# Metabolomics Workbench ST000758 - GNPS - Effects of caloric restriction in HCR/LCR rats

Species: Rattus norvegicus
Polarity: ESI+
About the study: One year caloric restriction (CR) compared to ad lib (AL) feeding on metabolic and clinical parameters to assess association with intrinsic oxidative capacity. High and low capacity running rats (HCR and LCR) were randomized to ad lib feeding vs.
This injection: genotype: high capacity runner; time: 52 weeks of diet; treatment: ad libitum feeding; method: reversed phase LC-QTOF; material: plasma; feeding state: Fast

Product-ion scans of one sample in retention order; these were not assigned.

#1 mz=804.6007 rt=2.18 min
Ion m/z | 804.6009 | 591.3568 | 547.3497 | 548.3576 | 786.5327 | 133.0861 | 177.1106 | 543.3413 | 787.5757 | 546.3536 | 184.0736 | 786.5048 | 89.0609 | 104.1106 | 221.1401
Relative | 100.00 | 10.98 | 3.08 | 2.48 | 1.96 | 1.90 | 1.79 | 1.47 | 1.22 | 1.00 | 0.98 | 0.89 | 0.58 | 0.53 | 0.51

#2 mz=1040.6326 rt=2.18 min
Ion m/z | 510.3546 | 1040.6392 | 509.3790 | 508.3739 | 533.2855 | 532.2796 | 534.2830 | 784.4052
Relative | 100.00 | 17.55 | 17.29 | 14.64 | 6.35 | 5.39 | 5.33 | 4.15

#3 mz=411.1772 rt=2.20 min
Ion m/z | 411.1827 | 133.0660 | 394.2337 | 149.0269 | 277.0983 | 351.2255 | 243.0989 | 150.0271 | 295.1941 | 262.1521 | 351.1932 | 323.2189 | 261.1088 | 261.1430 | 324.2212 | 310.1635 | 282.1571 | 241.1026
Relative | 100.00 | 74.37 | 46.80 | 38.43 | 26.73 | 26.27 | 25.02 | 24.66 | 18.40 | 14.44 | 13.38 | 12.83 | 11.53 | 11.53 | 9.64 | 9.42 | 8.99 | 8.31

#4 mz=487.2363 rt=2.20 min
Ion m/z | 487.2365 | 281.0712 | 235.1093 | 217.0991 | 151.0523 | 444.2641 | 431.1800 | 341.2990 | 427.2130 | 146.9827 | 469.2162 | 325.2079
Relative | 100.00 | 24.80 | 24.60 | 11.27 | 4.82 | 3.39 | 2.93 | 2.23 | 2.08 | 1.46 | 1.31 | 1.09

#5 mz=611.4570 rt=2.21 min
Ion m/z | 551.4347 | 295.1951 | 524.3707 | 313.2046 | 184.0731 | 569.4467 | 355.2141 | 331.2155 | 506.3645
Relative | 100.00 | 96.24 | 93.85 | 44.19 | 29.86 | 18.31 | 10.24 | 5.74 | 4.62

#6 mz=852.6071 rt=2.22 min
Ion m/z | 546.3524 | 487.2770 | 852.5955
Relative | 100.00 | 10.17 | 4.92

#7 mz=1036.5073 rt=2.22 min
Ion m/z | 531.2738 | 548.3004 | 1036.5107 | 397.2030
Relative | 100.00 | 46.85 | 32.01 | 5.70

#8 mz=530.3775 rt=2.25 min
Ion m/z | 530.3784 | 471.3045 | 341.3052 | 347.3128 | 274.2766
Relative | 100.00 | 30.05 | 13.85 | 4.53 | 1.29

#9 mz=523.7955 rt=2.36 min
Ion m/z | 184.0740 | 506.3606 | 104.1084 | 341.3040 | 125.0004 | 86.0979
Relative | 100.00 | 46.34 | 22.67 | 7.40 | 6.82 | 4.96

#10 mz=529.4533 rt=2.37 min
Ion m/z | 184.0735 | 470.3016 | 506.3614 | 524.3676 | 341.3091 | 104.1094 | 511.3742 | 524.3927 | 258.1115 | 125.0019 | 311.3076 | 447.2726 | 470.3240 | 166.0657 | 186.0775 | 187.0824 | 185.0739 | 86.0959
Relative | 100.00 | 86.58 | 86.32 | 85.05 | 76.65 | 34.45 | 28.42 | 26.97 | 22.71 | 19.07 | 16.62 | 16.60 | 16.54 | 15.90 | 10.71 | 10.43 | 8.55 | 8.02

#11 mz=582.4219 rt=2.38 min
Ion m/z | 524.3709 | 184.0738 | 582.4231 | 506.3587
Relative | 100.00 | 10.19 | 10.15 | 6.71

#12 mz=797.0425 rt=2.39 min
Ion m/z | 546.3515 | 524.3701 | 797.0378 | 487.2773 | 506.3597 | 104.1080 | 184.0743
Relative | 100.00 | 86.18 | 78.22 | 17.50 | 6.38 | 5.83 | 5.75
